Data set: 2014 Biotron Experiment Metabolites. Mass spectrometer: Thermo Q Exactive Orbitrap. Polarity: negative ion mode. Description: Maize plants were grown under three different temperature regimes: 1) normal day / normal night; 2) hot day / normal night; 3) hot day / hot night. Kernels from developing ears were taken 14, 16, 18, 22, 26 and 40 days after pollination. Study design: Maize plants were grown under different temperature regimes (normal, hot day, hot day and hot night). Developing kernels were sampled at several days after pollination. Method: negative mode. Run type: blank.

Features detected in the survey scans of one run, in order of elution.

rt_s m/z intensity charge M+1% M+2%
573 219.8924 1.6e4 - - -
573 78.9584 2.7e4 - - -
575 89.0240 1.2e5 - - -
575 214.1444 1.0e5 1 11 -
575 282.1322 2.2e4 - - -
575 376.9019 1.8e4 - - -
575 219.8926 1.7e4 - - -
576 91.0127 6.2e4 - - -
576 514.8926 4.7e4 - - -
576 113.0115 2.0e4 - - -
576 244.8973 1.8e4 - - -
576 174.9808 1.7e4 - - -
576 138.8600 1.9e4 - - -
577 227.0922 6.8e4 1 9 -
577 343.2121 3.6e4 1 16 -
577 112.9606 1.9e4 - - -
577 185.9156 1.8e4 - - -
578 96.0087 2.1e4 - - -
578 365.8861 1.9e4 - - -
578 140.9861 5.7e4 - - -
578 113.0241 3.9e4 - - -
578 379.9215 2.9e4 - - -
579 184.9157 1.4e5 - - -
579 191.9462 1.9e4 - - -
579 151.0122 1.8e4 - - -
579 154.0146 1.6e4 - - -
579 189.8889 1.9e4 - - -
579 126.0196 1.8e4 - - -
579 120.0201 2.0e4 - - -
580 112.9534 4.0e4 - - -
580 92.0248 1.7e4 - - -
580 336.8556 1.5e4 - - -
580 232.9347 1.9e4 - - -
580 98.9063 1.6e4 - - -
581 93.0075 1.1e5 - - -
581 140.9861 5.8e4 - - -
581 243.1232 2.7e4 - - -
581 268.8681 1.7e4 - - -
581 367.9059 1.6e4 - - -
582 390.9005 2.4e4 - - -
582 118.9267 3.5e4 - - -
582 504.8650 1.6e4 - - -
583 75.0080 7.7e4 - - -
583 227.1284 4.9e4 - - -
584 113.0174 3.8e4 - - -
584 91.0263 3.6e4 - - -
584 92.9275 2.4e4 - - -
584 90.9937 5.3e4 - - -
585 145.0505 2.2e4 - - -
585 256.9202 2.0e4 - - -
585 100.9605 1.5e4 - - -
585 112.9724 6.3e4 - - -
585 244.9473 3.0e4 - - -
585 138.0308 1.6e4 - - -
585 84.9902 4.6e4 - - -
585 82.0404 1.5e4 - - -
586 385.9377 2.0e4 - - -
586 125.0242 1.9e4 - - -
586 272.9442 1.6e4 - - -
586 91.0270 2.0e4 - - -
586 262.9111 1.9e4 - - -
586 140.9803 1.7e4 - - -
587 190.9913 2.2e4 - - -
587 153.0919 1.9e4 - - -
587 140.9861 5.7e4 - - -
587 112.9534 3.8e4 - - -
587 376.9022 1.7e4 - - -
587 199.0972 3.2e4 - - -
588 118.9267 3.7e4 - - -
588 113.0181 3.6e4 - - -
588 91.0258 3.3e4 - - -
588 305.1004 1.7e4 - - -
588 159.1026 3.4e4 - - -
589 237.1128 6.2e4 - - -
589 118.9924 3.4e4 - - -
589 239.0897 2.3e4 - - -
589 251.1286 2.3e4 - - -
589 179.0348 2.1e4 - - -
589 168.9054 1.5e4 - - -
589 455.0717 2.4e4 - - -
590 78.9584 2.8e4 - - -
590 134.0360 1.6e4 - - -
590 264.9343 1.5e4 - - -
590 189.1132 1.4e5 - - -
590 140.9861 5.5e4 - - -
591 144.0454 4.6e4 - - -
591 112.9537 4.1e4 - - -
591 456.8609 2.0e4 - - -
591 388.9685 1.8e4 - - -
592 254.9165 3.9e4 - - -
592 171.1025 1.3e5 - - -
592 80.9742 9.1e4 - - -
592 257.1000 4.3e4 - - -
592 189.8889 1.5e4 - - -
593 126.9791 1.3e5 - - -
593 140.0351 1.6e4 - - -
593 332.8691 1.5e4 - - -
593 155.0714 2.2e4 - - -
593 264.8812 1.7e4 - - -
593 100.9605 1.6e4 - - -
